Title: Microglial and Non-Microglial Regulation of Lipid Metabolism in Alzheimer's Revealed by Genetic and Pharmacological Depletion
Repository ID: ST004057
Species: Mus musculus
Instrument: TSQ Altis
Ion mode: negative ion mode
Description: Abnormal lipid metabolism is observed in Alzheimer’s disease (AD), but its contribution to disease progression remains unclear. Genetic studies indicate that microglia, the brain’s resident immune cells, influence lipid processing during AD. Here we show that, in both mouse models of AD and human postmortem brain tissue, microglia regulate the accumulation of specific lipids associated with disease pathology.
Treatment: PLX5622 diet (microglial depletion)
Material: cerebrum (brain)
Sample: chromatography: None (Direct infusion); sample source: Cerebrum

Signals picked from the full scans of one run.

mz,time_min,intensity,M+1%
654.3,0.37,3.4e4,-
950.3,0.37,2.9e4,-
854.5,0.37,2.8e4,-
971.0,0.37,2.8e4,-
944.9,0.37,2.4e4,-
985.6,0.37,2.3e4,-
916.6,0.39,4.7e4,-
869.5,0.39,4.4e4,-
694.5,0.39,4.3e4,-
829.5,0.39,4.1e4,-
964.4,0.39,3.7e4,-
948.5,0.39,2.9e4,-
900.4,0.39,2.8e4,-
801.7,0.40,4.4e4,-
879.0,0.40,3.4e4,-
963.5,0.40,3.3e4,-
616.8,0.40,3.0e4,-
922.7,0.41,4.2e4,-
661.5,0.41,3.8e4,-
642.6,0.41,3.6e4,-
966.4,0.41,3.6e4,90
993.4,0.41,3.5e4,63
648.5,0.41,3.5e4,-
976.7,0.41,3.4e4,93
786.0,0.41,3.3e4,-
968.8,0.41,3.2e4,-
937.7,0.41,3.1e4,-
782.8,0.43,6.3e4,-
906.7,0.43,6.2e4,-
797.0,0.43,4.3e4,-
615.8,0.43,3.6e4,-
997.3,0.43,3.5e4,-
676.9,0.43,3.3e4,-
926.7,0.43,2.8e4,-
608.1,0.43,2.3e4,-
654.7,0.43,7.4e3,-
799.6,0.44,7.4e4,-
804.8,0.44,4.8e4,-
868.5,0.44,4.6e4,-
893.5,0.44,4.5e4,71
953.2,0.44,3.2e4,-
618.6,0.44,2.9e4,-
668.4,0.44,2.8e4,-
607.2,0.44,2.4e4,-
819.6,0.45,5.6e4,-
969.3,0.45,5.2e4,-
920.2,0.45,4.7e4,-
815.6,0.45,4.3e4,-
949.5,0.45,4.2e4,-
639.6,0.45,3.5e4,-
903.0,0.45,2.8e4,-
829.1,0.45,2.2e4,-
630.2,0.45,1.9e4,-
757.6,0.47,7.0e4,-
896.7,0.47,4.6e4,-
704.0,0.47,4.3e4,-
998.6,0.47,3.5e4,-
666.4,0.47,3.4e4,-
942.5,0.47,3.4e4,-
692.7,0.47,3.1e4,-
936.3,0.47,2.6e4,-
612.8,0.47,2.6e4,-
611.9,0.47,1.4e4,-
923.5,0.48,4.7e4,-
643.4,0.48,4.3e4,-
680.5,0.48,4.1e4,-
634.3,0.48,3.0e4,-
628.8,0.48,2.6e4,-
741.9,0.48,2.4e4,-
902.2,0.48,2.3e4,-
671.4,0.49,4.4e4,-
881.9,0.49,4.1e4,-
912.8,0.49,4.1e4,-
713.4,0.49,4.1e4,-
940.8,0.49,3.5e4,-
945.4,0.49,3.5e4,-
621.0,0.49,2.1e4,-
736.4,0.51,4.7e4,-
870.8,0.51,3.6e4,-
984.5,0.51,3.5e4,-
873.8,0.51,3.0e4,-
964.8,0.51,3.0e4,-
981.6,0.51,2.7e4,-
622.0,0.51,2.2e4,-
913.5,0.52,4.5e4,-
854.7,0.52,4.4e4,-
877.6,0.52,4.3e4,-
898.2,0.52,4.1e4,-
874.6,0.52,3.5e4,-
633.1,0.52,2.9e4,-
940.0,0.52,1.7e4,-
737.6,0.54,6.4e4,-
611.4,0.54,4.7e4,-
962.8,0.54,4.1e4,-
991.9,0.54,4.1e4,-
987.7,0.54,3.4e4,-
933.6,0.54,3.4e4,-
668.5,0.54,3.2e4,-
622.6,0.54,3.0e4,-
907.0,0.55,4.7e4,-
972.7,0.55,3.5e4,-
944.4,0.55,3.3e4,-
993.4,0.55,3.2e4,-
961.3,0.55,3.1e4,-
632.3,0.55,3.0e4,-
947.2,0.56,3.8e4,-
974.8,0.56,3.7e4,-
965.7,0.56,3.2e4,-
943.9,0.56,3.0e4,-
854.1,0.56,2.7e4,-
644.3,0.56,2.7e4,-
876.7,0.58,5.8e4,-
859.6,0.58,4.7e4,-
964.1,0.58,3.3e4,-
976.2,0.58,2.8e4,-
958.1,0.58,1.5e4,-
871.6,0.59,5.4e4,-
733.5,0.59,4.2e4,-
948.6,0.59,3.5e4,-
667.1,0.59,2.7e4,-
695.9,0.59,2.7e4,-
978.1,0.60,3.2e4,-
958.9,0.62,3.5e4,-
923.9,0.62,3.4e4,82
938.0,0.62,1.3e4,-
918.6,0.63,4.4e4,-
705.4,0.63,4.4e4,-
719.3,0.63,4.1e4,-
979.0,0.63,3.5e4,87
852.2,0.63,2.7e4,-
970.4,0.63,2.3e4,-
945.7,0.64,4.9e4,-
803.5,0.64,4.4e4,-
731.1,0.64,4.3e4,-
920.6,0.64,4.2e4,-
932.7,0.64,3.9e4,-
930.2,0.64,3.5e4,-
710.8,0.64,3.3e4,-
983.6,0.64,2.5e4,-
982.2,0.64,2.1e4,-
761.5,0.66,7.2e4,-
759.2,0.66,4.7e4,-
960.5,0.66,3.9e4,-
682.8,0.66,1.4e4,-
832.9,0.67,9.0e4,-
823.6,0.67,5.5e4,-
950.8,0.67,4.3e4,-
618.5,0.67,4.3e4,-
954.3,0.67,3.8e4,-
925.6,0.67,3.7e4,-
997.7,0.67,3.7e4,70
928.7,0.67,3.3e4,92
893.7,0.68,5.4e4,-
984.4,0.68,3.8e4,-
903.6,0.68,3.5e4,-
681.2,0.68,2.8e4,-
625.8,0.68,2.2e4,-
628.6,0.68,1.6e4,-
758.5,0.70,7.2e4,-
674.7,0.70,5.1e4,-
996.0,0.70,4.1e4,-
953.1,0.70,3.7e4,-
976.6,0.70,3.7e4,-
932.4,0.70,3.4e4,-
931.7,0.70,3.4e4,-
946.3,0.70,2.6e4,-
603.9,0.70,1.7e4,-
709.5,0.71,5.2e4,-
912.6,0.71,5.0e4,-
900.6,0.71,3.9e4,-
988.7,0.71,2.8e4,-
816.0,0.71,1.6e4,-
732.8,0.72,4.2e4,-
988.1,0.72,4.1e4,-
610.6,0.72,3.9e4,-
947.7,0.72,3.7e4,-
960.9,0.72,2.8e4,-
712.1,0.72,2.1e4,-
997.1,0.74,4.3e4,74
990.0,0.74,3.6e4,-
875.4,0.74,3.4e4,-
909.9,0.74,3.4e4,-
969.2,0.74,3.3e4,-
939.9,0.74,3.2e4,-
811.6,0.75,8.7e4,-
761.6,0.75,7.6e4,-
804.2,0.75,5.9e4,-
823.1,0.75,5.0e4,-
923.3,0.75,4.4e4,75
919.9,0.75,3.6e4,-
949.1,0.75,2.9e4,89
896.1,0.75,2.8e4,-
921.5,0.76,4.0e4,-
917.6,0.76,3.9e4,-
999.4,0.76,3.9e4,-
942.1,0.76,3.8e4,-
608.4,0.76,3.7e4,-
989.5,0.76,3.4e4,-
896.5,0.76,3.3e4,-
985.5,0.76,2.9e4,-
959.9,0.76,2.6e4,-
731.9,0.78,5.3e4,-
622.5,0.78,3.8e4,-
986.0,0.78,2.4e4,-
985.0,0.78,2.4e4,-
856.6,0.79,5.3e4,-
996.5,0.79,4.7e4,-
692.4,0.79,3.7e4,-
939.1,0.79,3.1e4,-
978.6,0.79,2.7e4,-
711.2,0.80,4.7e4,-
953.6,0.80,4.1e4,89
935.1,0.80,4.1e4,-
911.6,0.80,4.0e4,-
951.6,0.80,3.9e4,-
991.5,0.80,3.7e4,-
965.4,0.80,3.7e4,88
994.5,0.80,3.5e4,-
700.0,0.80,1.2e4,-
987.3,0.82,3.8e4,-
975.9,0.82,3.6e4,-
983.1,0.82,3.4e4,-
963.0,0.82,3.1e4,-
952.2,0.82,2.5e4,-
938.3,0.83,3.6e4,-
917.7,0.83,3.5e4,-
929.7,0.83,3.2e4,-
989.1,0.84,3.9e4,-
825.1,0.84,3.2e4,-
975.3,0.86,4.1e4,-
945.5,0.86,3.7e4,-
933.5,0.86,3.7e4,-
984.7,0.86,3.4e4,-
861.0,0.87,5.9e4,-
904.1,0.87,3.4e4,-
997.1,0.87,3.4e4,-
829.0,0.88,3.1e4,-
990.0,0.88,2.3e4,-
988.2,0.90,3.5e4,-
975.1,0.90,3.4e4,-
920.8,0.91,4.3e4,-
601.7,0.91,4.3e4,-
991.9,0.91,3.8e4,-
964.0,0.91,3.2e4,-
982.2,0.91,2.5e4,-
900.0,0.92,2.2e4,-
696.9,0.92,1.8e4,-
872.0,0.92,1.6e4,-
987.3,0.94,4.2e4,-
711.5,0.94,3.6e4,-
670.2,0.94,3.6e4,-
